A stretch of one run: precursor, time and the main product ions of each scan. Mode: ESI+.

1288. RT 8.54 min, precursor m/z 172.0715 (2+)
77.981 <33>
77.990 <85>
77.996 <31>
78.000 <33>
78.005 <39>
78.012 <73>
78.017 <31>
78.021 <28>
98.061 <26>
108.660 <35>
121.835 <28>
121.853 <70>
121.864 <49>
121.881 <100>
121.890 <57>
121.905 <57>
126.111 <47>
126.738 <31>

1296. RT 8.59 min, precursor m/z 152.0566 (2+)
54.175 <1>
77.968 <1>
77.976 <2>
77.989 <6>
78.003 <5>
78.013 <7>
78.024 <3>
93.731 <1>
109.051 <2>
110.035 <9>
121.837 <2>
121.851 <4>
121.878 <8>
121.898 <7>
127.818 <2>
128.046 <4>
135.030 <8>
152.057 <100>

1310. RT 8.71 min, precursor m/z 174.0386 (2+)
77.982 <25>
77.989 <37>
77.995 <48>
78.002 <53>
78.011 <49>
78.017 <44>
78.021 <28>
78.027 <40>
93.729 <23>
121.836 <35>
121.860 <89>
121.874 <37>
121.885 <76>
121.894 <27>
121.904 <91>
121.923 <33>
127.766 <20>
174.039 <100>

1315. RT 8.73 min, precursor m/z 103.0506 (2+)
58.030 <52>
75.056 <100>
77.973 <15>
77.982 <22>
77.989 <42>
77.995 <27>
78.002 <50>
78.013 <56>
78.018 <21>
78.023 <17>
78.028 <17>
86.025 <32>
121.834 <20>
121.858 <61>
121.867 <35>
121.873 <24>
121.884 <67>
121.903 <55>

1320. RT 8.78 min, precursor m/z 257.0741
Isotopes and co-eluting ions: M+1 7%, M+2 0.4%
77.976 <1>
77.989 <2>
77.994 <1>
78.002 <1>
78.013 <2>
78.024 <1>
110.071 <1>
121.835 <1>
121.851 <1>
121.861 <1>
121.879 <2>
121.898 <2>
121.909 <1>
121.920 <1>
167.043 <2>
197.054 <1>
257.075 <100>

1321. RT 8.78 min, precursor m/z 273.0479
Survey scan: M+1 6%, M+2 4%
77.980 <34>
77.989 <45>
77.995 <54>
78.004 <59>
78.010 <24>
78.016 <77>
78.022 <27>
78.027 <31>
121.833 <26>
121.850 <34>
121.860 <71>
121.879 <100>
121.893 <26>
121.901 <91>
121.925 <27>
210.187 <67>
210.212 <27>
273.048 <84>

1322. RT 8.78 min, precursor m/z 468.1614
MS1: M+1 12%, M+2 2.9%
77.978 <3>
77.990 <8>
77.998 <3>
78.004 <5>
78.008 <3>
78.014 <9>
78.024 <3>
108.974 <3>
112.074 <3>
121.833 <3>
121.858 <8>
121.872 <4>
121.883 <5>
121.893 <3>
121.903 <6>
121.922 <2>
144.993 <14>
234.077 <100>

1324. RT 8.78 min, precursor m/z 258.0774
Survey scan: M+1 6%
77.968 <3>
77.978 <4>
77.991 <12>
78.000 <6>
78.005 <6>
78.012 <9>
78.021 <5>
78.024 <4>
121.835 <7>
121.851 <7>
121.862 <5>
121.871 <3>
121.880 <14>
121.889 <7>
121.903 <12>
121.912 <5>
121.925 <4>
258.078 <100>

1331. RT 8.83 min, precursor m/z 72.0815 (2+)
53.039 <3>
55.055 <100>
56.050 <6>
57.058 <36>
72.082 <68>
77.981 <2>
77.988 <1>
77.993 <4>
77.999 <2>
78.005 <2>
78.014 <4>
78.024 <2>

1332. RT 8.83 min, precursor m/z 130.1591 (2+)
57.071 <33>
74.097 <29>
77.979 <19>
77.985 <12>
77.990 <30>
78.002 <22>
78.011 <22>
78.019 <19>
78.025 <21>
121.828 <14>
121.838 <15>
121.849 <21>
121.860 <20>
121.889 <23>
121.900 <31>
121.916 <13>
127.229 <12>
130.159 <100>

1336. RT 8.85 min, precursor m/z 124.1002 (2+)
59.069 <19>
77.092 <100>
77.980 <3>
77.991 <8>
78.002 <6>
78.010 <3>
78.016 <6>
78.024 <3>
78.029 <2>
109.839 <3>
109.850 <3>
121.830 <2>
121.851 <3>
121.861 <6>
121.883 <8>
121.899 <8>
121.909 <3>
121.925 <3>

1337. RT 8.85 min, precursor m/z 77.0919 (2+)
57.053 <2>
59.069 <100>
60.057 <4>
61.065 <25>
73.178 <1>
77.092 <52>

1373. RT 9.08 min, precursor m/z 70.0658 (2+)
68.050 <2>
70.066 <100>
77.980 <1>
77.989 <1>
78.012 <1>
78.024 <1>

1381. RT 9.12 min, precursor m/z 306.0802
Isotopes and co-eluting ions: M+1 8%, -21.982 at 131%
77.979 <3>
77.985 <3>
77.991 <7>
78.002 <4>
78.007 <3>
78.012 <9>
78.020 <3>
78.026 <3>
121.835 <3>
121.846 <6>
121.859 <7>
121.870 <4>
121.882 <5>
121.889 <4>
121.898 <10>
174.039 <100>
211.886 <6>
306.081 <54>

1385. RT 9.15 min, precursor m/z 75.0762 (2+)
73.061 <2>
75.076 <100>
77.990 <1>
78.002 <1>
78.017 <1>

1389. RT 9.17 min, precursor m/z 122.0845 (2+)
75.076 <100>
122.085 <15>

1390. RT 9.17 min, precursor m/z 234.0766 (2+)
77.980 <3>
77.989 <7>
78.003 <5>
78.015 <7>
78.025 <2>
109.350 <3>
109.359 <2>
112.074 <20>
121.833 <3>
121.850 <4>
121.861 <2>
121.878 <9>
121.899 <8>
121.922 <2>
144.993 <100>
163.003 <5>
215.299 <3>
234.077 <87>

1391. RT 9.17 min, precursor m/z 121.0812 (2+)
74.073 <100>
74.079 <28>
75.076 <13>
77.977 <2>
77.982 <2>
77.990 <8>
78.004 <7>
78.010 <2>
78.014 <9>
78.020 <2>
78.025 <4>
82.562 <2>
94.342 <3>
108.833 <3>
111.750 <2>
121.081 <11>
126.941 <3>
126.951 <2>

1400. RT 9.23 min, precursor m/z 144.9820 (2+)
62.930 <49>
77.978 <10>
77.987 <10>
77.993 <8>
77.997 <5>
78.002 <13>
78.009 <7>
78.015 <18>
78.026 <7>
121.830 <7>
121.848 <6>
121.859 <16>
121.878 <19>
121.892 <6>
121.901 <20>
121.924 <6>
121.966 <100>
144.982 <8>

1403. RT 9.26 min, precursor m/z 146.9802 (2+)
64.928 <47>
77.978 <17>
77.985 <8>
77.990 <41>
78.001 <33>
78.011 <29>
78.016 <16>
78.025 <20>
109.689 <8>
121.833 <15>
121.857 <36>
121.880 <44>
121.898 <35>
121.925 <12>
123.965 <100>
127.947 <8>
138.828 <9>
146.980 <8>

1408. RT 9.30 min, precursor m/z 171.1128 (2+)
77.978 <5>
77.984 <4>
77.989 <8>
77.994 <4>
78.000 <8>
78.009 <9>
78.015 <12>
78.023 <4>
84.082 <5>
121.834 <4>
121.847 <4>
121.856 <14>
121.878 <19>
121.895 <10>
121.906 <8>
121.923 <5>
125.108 <80>
171.113 <100>

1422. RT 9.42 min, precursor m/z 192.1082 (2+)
77.976 <5>
77.990 <10>
77.998 <6>
78.010 <10>
98.078 <44>
101.070 <18>
114.073 <6>
121.847 <7>
121.858 <5>
121.875 <13>
121.897 <12>
121.918 <5>
127.077 <22>
130.068 <31>
145.100 <100>
156.074 <19>
174.085 <50>
192.109 <6>

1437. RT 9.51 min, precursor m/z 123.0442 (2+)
53.040 <5>
67.055 <3>
77.039 <5>
77.978 <4>
77.989 <10>
77.999 <10>
78.008 <7>
78.013 <10>
78.022 <3>
80.050 <3>
88.133 <2>
94.508 <2>
95.050 <100>
105.045 <10>
109.030 <3>
123.044 <25>
127.168 <3>
127.180 <2>

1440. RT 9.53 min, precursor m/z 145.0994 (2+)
62.930 <6>
77.977 <4>
77.982 <4>
77.989 <12>
77.994 <4>
78.002 <8>
78.006 <4>
78.012 <10>
98.078 <100>
114.073 <9>
121.851 <11>
121.876 <14>
121.896 <12>
121.906 <5>
121.914 <5>
121.967 <9>
127.076 <28>
145.100 <36>

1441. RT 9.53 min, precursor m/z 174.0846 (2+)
57.053 <3>
77.977 <4>
77.990 <7>
77.998 <5>
78.009 <8>
98.078 <15>
101.070 <56>
109.057 <4>
111.065 <5>
121.831 <3>
121.846 <4>
121.857 <7>
121.873 <9>
121.894 <9>
127.076 <40>
130.068 <100>
156.075 <22>
174.085 <5>

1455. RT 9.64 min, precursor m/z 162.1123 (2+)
60.082 <14>
77.986 <3>
77.991 <3>
77.996 <2>
78.002 <2>
78.012 <6>
78.020 <2>
78.025 <2>
85.029 <6>
102.092 <7>
103.040 <20>
121.848 <4>
121.859 <2>
121.871 <4>
121.881 <3>
121.898 <7>
121.915 <2>
162.113 <100>

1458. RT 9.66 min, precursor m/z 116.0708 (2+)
70.066 <100>
77.980 <1>
77.989 <3>
78.000 <2>
78.012 <4>
78.025 <1>
116.071 <14>
121.831 <1>
121.849 <2>
121.860 <1>
121.869 <1>
121.880 <4>
121.893 <2>
121.904 <1>
121.918 <1>

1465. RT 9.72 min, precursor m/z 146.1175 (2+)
60.082 <42>
72.082 <7>
77.981 <11>
77.991 <35>
78.002 <33>
78.016 <32>
78.029 <9>
87.045 <100>
100.076 <19>
109.523 <7>
109.542 <7>
121.836 <7>
121.856 <31>
121.868 <12>
121.877 <36>
121.888 <19>
121.903 <34>
146.118 <67>

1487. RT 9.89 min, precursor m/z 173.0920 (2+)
70.066 <100>
77.974 <5>
77.988 <17>
77.997 <7>
78.002 <7>
78.008 <13>
78.014 <6>
78.020 <6>
78.024 <5>
121.834 <5>
121.851 <19>
121.868 <7>
121.878 <13>
121.886 <10>
121.890 <12>
121.901 <9>
121.922 <5>
173.093 <17>

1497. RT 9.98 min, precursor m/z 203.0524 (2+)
70.066 <13>
77.974 <9>
77.984 <10>
77.990 <21>
77.994 <8>
78.000 <24>
78.008 <11>
78.013 <19>
78.021 <9>
109.375 <8>
121.831 <9>
121.851 <30>
121.871 <28>
121.881 <9>
121.896 <32>
121.922 <9>
203.053 <100>
214.198 <12>

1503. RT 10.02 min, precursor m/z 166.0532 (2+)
56.050 <32>
74.024 <100>
75.027 <20>
77.977 <6>
77.989 <13>
78.001 <10>
78.011 <12>
78.017 <8>
102.055 <18>
109.362 <5>
121.849 <6>
121.859 <5>
121.873 <13>
121.885 <9>
121.903 <11>
121.920 <5>
149.027 <19>
166.054 <14>

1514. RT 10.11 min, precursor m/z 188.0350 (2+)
77.978 <36>
77.987 <30>
77.992 <51>
78.000 <53>
78.007 <18>
78.012 <68>
78.018 <36>
78.023 <28>
108.714 <24>
121.853 <71>
121.863 <21>
121.870 <19>
121.880 <88>
121.902 <70>
121.923 <21>
124.037 <59>
126.802 <27>
188.035 <100>

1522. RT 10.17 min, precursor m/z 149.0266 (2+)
57.034 <12>
65.006 <31>
65.039 <18>
77.973 <14>
77.988 <27>
77.998 <32>
78.002 <19>
78.009 <40>
78.015 <15>
78.022 <18>
121.030 <15>
121.826 <16>
121.844 <26>
121.855 <21>
121.874 <39>
121.882 <28>
121.898 <26>
149.026 <100>

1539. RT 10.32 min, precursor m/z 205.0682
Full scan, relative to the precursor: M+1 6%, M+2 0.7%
77.966 <1>
77.977 <2>
77.988 <4>
77.993 <1>
77.999 <3>
78.004 <2>
78.013 <3>
78.017 <1>
78.021 <1>
82.951 <1>
121.832 <1>
121.853 <5>
121.876 <5>
121.886 <2>
121.892 <2>
121.903 <2>
121.919 <1>
205.068 <100>

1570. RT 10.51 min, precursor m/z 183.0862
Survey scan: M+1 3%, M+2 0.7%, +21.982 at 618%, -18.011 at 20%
69.034 <24>
77.953 <16>
77.971 <16>
77.976 <32>
77.984 <70>
77.993 <27>
77.999 <56>
78.005 <24>
78.010 <60>
78.021 <32>
121.843 <39>
121.854 <39>
121.862 <24>
121.871 <100>
121.884 <25>
121.893 <90>
121.906 <16>
121.915 <30>

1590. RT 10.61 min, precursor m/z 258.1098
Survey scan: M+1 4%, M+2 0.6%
60.082 <7>
71.074 <4>
77.976 <2>
77.988 <3>
78.000 <2>
78.010 <4>
78.020 <1>
86.097 <13>
98.985 <8>
104.108 <100>
121.854 <3>
121.867 <2>
121.878 <2>
121.897 <3>
125.000 <15>
184.074 <8>
212.750 <1>
258.110 <27>

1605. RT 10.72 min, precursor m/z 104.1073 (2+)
58.066 <6>
60.082 <36>
77.976 <4>
77.986 <8>
77.996 <4>
78.001 <6>
78.005 <4>
78.008 <8>
78.014 <3>
78.016 <3>
78.020 <3>
104.108 <100>
109.424 <3>
121.845 <4>
121.856 <6>
121.875 <13>
121.889 <3>
121.899 <7>

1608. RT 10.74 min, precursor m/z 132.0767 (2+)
77.973 <5>
77.985 <13>
77.994 <6>
78.000 <6>
78.005 <5>
78.011 <8>
78.021 <5>
87.056 <6>
87.233 <4>
90.056 <100>
121.826 <5>
121.841 <6>
121.852 <8>
121.868 <17>
121.889 <13>
121.899 <4>
121.911 <4>
132.077 <55>

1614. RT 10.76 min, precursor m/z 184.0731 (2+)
60.082 <9>
71.074 <6>
77.964 <3>
77.975 <5>
77.987 <9>
77.999 <6>
78.008 <11>
86.097 <36>
98.985 <16>
109.076 <3>
121.827 <4>
121.851 <11>
121.863 <4>
121.873 <10>
121.892 <12>
121.918 <3>
125.000 <24>
184.073 <100>

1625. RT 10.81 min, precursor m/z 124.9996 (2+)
77.975 <10>
77.982 <8>
77.987 <21>
77.994 <8>
77.999 <9>
78.008 <26>
78.018 <10>
78.068 <7>
98.985 <100>
108.915 <10>
108.922 <10>
121.844 <21>
121.854 <9>
121.867 <28>
121.886 <13>
121.897 <15>
121.915 <9>
125.000 <88>

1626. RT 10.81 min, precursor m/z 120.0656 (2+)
56.050 <80>
74.061 <100>
77.974 <16>
77.985 <31>
77.996 <24>
78.005 <18>
78.011 <22>
78.019 <15>
102.055 <25>
108.566 <9>
121.827 <13>
121.839 <7>
121.848 <35>
121.870 <35>
121.888 <25>
121.916 <10>
126.633 <7>
126.642 <7>

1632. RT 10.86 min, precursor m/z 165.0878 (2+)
60.058 <3>
77.986 <4>
77.994 <3>
78.000 <2>
78.006 <4>
78.016 <2>
87.053 <2>
88.061 <5>
89.069 <16>
100.056 <8>
102.072 <6>
118.080 <100>
121.848 <5>
121.866 <5>
121.877 <3>
121.890 <4>
121.899 <2>
165.088 <22>

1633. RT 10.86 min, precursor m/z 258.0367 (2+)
60.082 <6>
71.074 <4>
77.986 <1>
86.097 <13>
98.985 <8>
104.108 <100>
121.872 <1>
125.000 <14>
184.073 <8>

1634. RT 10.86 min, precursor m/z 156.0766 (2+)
77.973 <2>
77.983 <5>
77.994 <3>
77.999 <3>
78.008 <6>
78.013 <3>
82.053 <5>
83.061 <15>
93.045 <8>
95.061 <5>
110.072 <100>
121.829 <3>
121.848 <6>
121.870 <6>
121.878 <3>
121.886 <4>
121.897 <4>
156.077 <18>

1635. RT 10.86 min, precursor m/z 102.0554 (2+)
54.170 <2>
56.050 <100>
57.034 <3>
58.066 <6>
74.097 <4>
77.973 <4>
77.984 <9>
77.989 <3>
77.994 <6>
77.999 <5>
78.007 <11>
78.020 <5>
84.045 <5>
93.731 <2>
94.182 <2>
102.055 <9>
108.655 <2>
108.665 <3>

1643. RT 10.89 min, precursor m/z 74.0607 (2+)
56.050 <100>
57.034 <42>
61.639 <1>
68.747 <1>
74.061 <62>
77.973 <3>
77.979 <3>
77.983 <3>
77.989 <6>
77.994 <3>
78.000 <6>
78.004 <2>
78.008 <7>
78.013 <4>
78.021 <4>

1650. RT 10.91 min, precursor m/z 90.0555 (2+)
54.171 <8>
70.066 <13>
72.082 <100>
77.975 <20>
77.980 <12>
77.984 <13>
77.989 <21>
77.998 <32>
78.003 <12>
78.005 <11>
78.010 <38>
78.015 <12>
78.022 <15>
90.056 <49>
93.725 <10>
109.937 <12>
109.946 <11>
109.958 <12>

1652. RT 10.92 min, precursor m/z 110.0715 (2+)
56.050 <24>
77.988 <10>
77.998 <9>
78.003 <15>
78.011 <5>
78.016 <10>
78.023 <4>
81.045 <7>
82.053 <9>
83.061 <78>
93.045 <59>
110.072 <100>
121.831 <4>
121.851 <12>
121.870 <15>
121.881 <13>
121.895 <10>
121.904 <8>

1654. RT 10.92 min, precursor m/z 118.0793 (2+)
60.057 <20>
77.974 <5>
77.988 <8>
77.997 <10>
78.008 <11>
78.019 <5>
87.053 <7>
88.061 <6>
89.069 <75>
100.056 <51>
108.551 <3>
118.080 <100>
121.827 <4>
121.844 <5>
121.854 <3>
121.870 <14>
121.894 <9>
126.624 <3>

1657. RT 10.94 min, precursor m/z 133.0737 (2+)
77.984 <1>
77.989 <3>
77.998 <3>
78.005 <2>
78.010 <4>
78.022 <1>
87.056 <2>
88.059 <4>
90.056 <55>
91.059 <100>
109.822 <1>
115.070 <3>
116.054 <2>
121.845 <2>
121.856 <2>
121.873 <5>
121.888 <1>
121.898 <4>

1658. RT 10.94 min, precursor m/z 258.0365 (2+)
56.050 <1>
58.066 <1>
60.082 <10>
71.074 <7>
77.987 <2>
77.998 <1>
86.097 <17>
98.985 <12>
104.108 <100>
121.848 <2>
121.870 <2>
121.897 <1>
125.000 <19>
184.073 <8>

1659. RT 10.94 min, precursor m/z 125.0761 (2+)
60.057 <71>
77.973 <9>
77.985 <20>
77.995 <16>
78.003 <15>
78.008 <21>
78.068 <80>
98.985 <100>
107.066 <17>
109.121 <9>
121.821 <8>
121.842 <15>
121.852 <8>
121.863 <12>
121.873 <10>
121.880 <17>
121.890 <18>
121.904 <8>

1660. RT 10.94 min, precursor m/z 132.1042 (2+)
77.977 <1>
77.983 <1>
77.988 <2>
78.000 <2>
78.004 <1>
78.009 <4>
78.018 <1>
87.056 <4>
90.056 <100>
93.729 <1>
114.067 <3>
115.051 <2>
121.843 <2>
121.855 <2>
121.866 <2>
121.877 <2>
121.884 <2>
121.893 <4>

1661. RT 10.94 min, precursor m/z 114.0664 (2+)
69.071 <7>
77.975 <9>
77.985 <15>
77.991 <10>
77.996 <15>
78.002 <8>
78.010 <24>
78.018 <7>
78.023 <7>
86.072 <15>
114.067 <100>
121.846 <15>
121.857 <11>
121.867 <16>
121.878 <14>
121.895 <26>
121.920 <7>
126.799 <6>

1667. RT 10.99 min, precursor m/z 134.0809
77.970 <8>
77.978 <9>
77.982 <25>
77.989 <11>
77.994 <23>
78.003 <19>
78.009 <6>
78.013 <9>
78.017 <11>
91.059 <14>
92.060 <100>
121.838 <12>
121.849 <16>
121.861 <19>
121.873 <15>
121.890 <25>
121.908 <10>
134.082 <57>

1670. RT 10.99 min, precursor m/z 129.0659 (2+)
56.050 <6>
77.970 <3>
77.976 <2>
77.981 <4>
77.992 <3>
77.997 <2>
78.001 <2>
78.005 <6>
78.019 <2>
83.061 <100>
121.821 <2>
121.834 <2>
121.843 <7>
121.865 <7>
121.882 <2>
121.892 <5>
121.908 <2>
129.066 <24>

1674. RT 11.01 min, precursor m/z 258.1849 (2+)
56.050 <1>
60.082 <7>
71.074 <5>
77.971 <1>
77.983 <3>
77.995 <3>
78.004 <2>
78.010 <1>
78.019 <1>
86.097 <14>
98.985 <10>
104.107 <100>
121.844 <3>
121.867 <4>
121.885 <2>
125.000 <14>
184.073 <8>
214.746 <1>

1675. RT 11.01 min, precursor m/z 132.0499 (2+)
77.973 <1>
77.980 <2>
77.986 <2>
77.992 <2>
78.002 <2>
78.008 <1>
78.011 <2>
78.017 <2>
86.072 <1>
87.056 <5>
90.056 <100>
109.563 <2>
114.067 <3>
115.051 <2>
121.843 <4>
121.868 <4>
121.876 <1>
121.887 <4>

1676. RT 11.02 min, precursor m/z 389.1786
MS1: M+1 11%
77.960 <27>
77.983 <84>
77.988 <27>
78.004 <64>
78.009 <26>
78.016 <27>
104.107 <41>
108.999 <35>
121.838 <27>
121.848 <66>
121.865 <100>
121.876 <31>
121.890 <91>
121.911 <32>
180.181 <26>
210.873 <79>
258.110 <62>
353.162 <38>

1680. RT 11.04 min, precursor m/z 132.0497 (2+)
77.971 <1>
77.982 <3>
77.988 <2>
77.994 <3>
78.000 <3>
78.008 <3>
78.017 <2>
87.056 <4>
90.056 <100>
109.127 <1>
114.066 <3>
115.051 <2>
121.850 <3>
121.861 <2>
121.872 <4>
121.890 <4>
121.915 <1>
127.287 <1>

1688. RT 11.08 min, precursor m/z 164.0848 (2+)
77.982 <11>
77.994 <13>
78.009 <14>
88.065 <12>
88.072 <8>
89.069 <11>
99.053 <9>
101.068 <6>
117.076 <100>
117.083 <43>
118.080 <19>
120.004 <8>
121.825 <6>
121.849 <15>
121.862 <9>
121.873 <16>
121.891 <19>
164.084 <35>

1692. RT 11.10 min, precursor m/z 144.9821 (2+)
62.930 <45>
77.972 <19>
77.980 <11>
77.986 <31>
77.994 <14>
78.000 <28>
78.004 <13>
78.010 <25>
78.019 <14>
121.822 <15>
121.838 <12>
121.848 <34>
121.863 <19>
121.875 <36>
121.895 <25>
121.914 <13>
121.966 <100>
127.146 <13>

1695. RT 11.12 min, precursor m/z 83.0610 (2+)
56.050 <49>
62.749 <3>
71.595 <3>
76.637 <3>
77.974 <7>
77.981 <4>
77.986 <13>
77.992 <3>
77.997 <12>
78.006 <9>
78.011 <9>
78.014 <4>
78.020 <5>
81.424 <3>
83.061 <100>
93.729 <4>
94.877 <3>
101.738 <2>

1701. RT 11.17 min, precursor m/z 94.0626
77.960 <32>
77.972 <47>
77.984 <88>
77.989 <45>
77.996 <94>
78.001 <40>
78.005 <37>
78.011 <100>
78.019 <51>
94.063 <24>

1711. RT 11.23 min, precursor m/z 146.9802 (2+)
64.928 <63>
77.974 <17>
77.984 <28>
77.989 <18>
77.994 <18>
78.000 <42>
78.006 <34>
78.015 <14>
78.019 <15>
109.702 <23>
121.826 <15>
121.844 <26>
121.854 <15>
121.863 <26>
121.875 <60>
121.888 <21>
121.898 <19>
123.965 <100>

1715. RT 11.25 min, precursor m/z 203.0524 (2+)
61.282 <13>
77.973 <19>
77.985 <46>
77.993 <13>
77.998 <53>
78.003 <20>
78.008 <51>
78.014 <23>
78.022 <18>
121.824 <12>
121.847 <48>
121.872 <75>
121.883 <26>
121.891 <50>
121.904 <20>
121.919 <15>
203.053 <100>
219.567 <12>

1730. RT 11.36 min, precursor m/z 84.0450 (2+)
51.690 <2>
56.050 <52>
61.598 <2>
62.271 <2>
64.612 <2>
77.970 <3>
77.974 <2>
77.980 <5>
77.986 <8>
77.997 <5>
78.001 <5>
78.006 <10>
78.014 <5>
78.019 <4>
78.046 <2>
84.045 <100>
101.969 <2>

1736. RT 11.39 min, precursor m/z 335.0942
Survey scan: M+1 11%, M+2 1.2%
77.975 <2>
77.986 <7>
77.991 <2>
77.998 <6>
78.003 <2>
78.007 <5>
78.012 <3>
78.021 <4>
78.031 <2>
121.853 <8>
121.865 <4>
121.876 <9>
121.894 <9>
121.912 <2>
203.052 <2>
221.060 <2>
221.118 <2>
335.095 <100>

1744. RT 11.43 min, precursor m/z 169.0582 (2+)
77.973 <32>
77.985 <68>
77.996 <54>
78.005 <46>
78.010 <26>
78.013 <39>
78.019 <30>
94.186 <22>
108.652 <26>
121.827 <30>
121.838 <23>
121.849 <66>
121.871 <74>
121.888 <59>
121.905 <27>
126.738 <28>
151.048 <100>
152.032 <38>

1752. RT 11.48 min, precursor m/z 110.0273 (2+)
56.050 <25>
77.975 <11>
77.983 <23>
77.992 <8>
77.997 <19>
78.008 <26>
78.019 <13>
83.061 <100>
92.017 <26>
93.045 <61>
110.028 <20>
121.825 <10>
121.841 <15>
121.868 <37>
121.880 <10>
121.890 <33>
121.911 <12>
126.863 <8>

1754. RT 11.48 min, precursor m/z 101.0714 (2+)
54.171 <1>
56.050 <33>
69.886 <1>
77.973 <5>
77.984 <9>
77.998 <5>
78.007 <10>
78.017 <3>
78.022 <2>
78.028 <2>
84.045 <100>
87.303 <2>
94.004 <2>
108.442 <2>
108.450 <2>

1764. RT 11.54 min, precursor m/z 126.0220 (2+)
77.984 <18>
77.993 <6>
77.998 <6>
78.004 <11>
78.010 <10>
78.016 <6>
108.012 <58>
109.369 <4>
109.410 <5>
109.424 <4>
121.825 <4>
121.842 <16>
121.853 <5>
121.860 <6>
121.870 <21>
121.893 <17>
121.914 <5>
126.022 <100>

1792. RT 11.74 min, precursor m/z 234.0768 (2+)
77.974 <5>
77.984 <12>
77.995 <8>
78.004 <4>
78.008 <15>
78.017 <5>
78.022 <5>
112.074 <22>
121.829 <6>
121.851 <16>
121.871 <20>
121.888 <9>
121.899 <5>
121.915 <6>
144.993 <100>
163.003 <5>
213.316 <6>
234.077 <90>

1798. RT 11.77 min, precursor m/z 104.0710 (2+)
62.930 <38>
69.034 <41>
77.973 <14>
77.985 <35>
77.998 <18>
78.007 <37>
78.013 <19>
78.022 <13>
86.061 <25>
87.045 <100>
109.104 <13>
121.820 <9>
121.843 <27>
121.867 <37>
121.877 <14>
121.897 <29>
121.915 <17>
121.966 <9>

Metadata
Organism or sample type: Mus musculus
Acquired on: Thermo Q Exactive HF hybrid Orbitrap
Study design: Mouse pancreatic cancer cells were treated with the glutamine antagonist DON, its pro-drug DRP-104, or vehicle to study effects on cellular metabolism. The design compares treated and vehicle cells by untargeted HILIC LC-MS metabolomics.
Sample: treatment: DRP-104 (sirpiglenastat, DON pro-drug); material: cultured cells; chromatography: HILIC; SeQuant ZIC- pHILIC (150 x 2.1mm, 5um)
Data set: Targeting Pancreatic Cancer Metabolic Dependencies through Glutamine Antagonism.
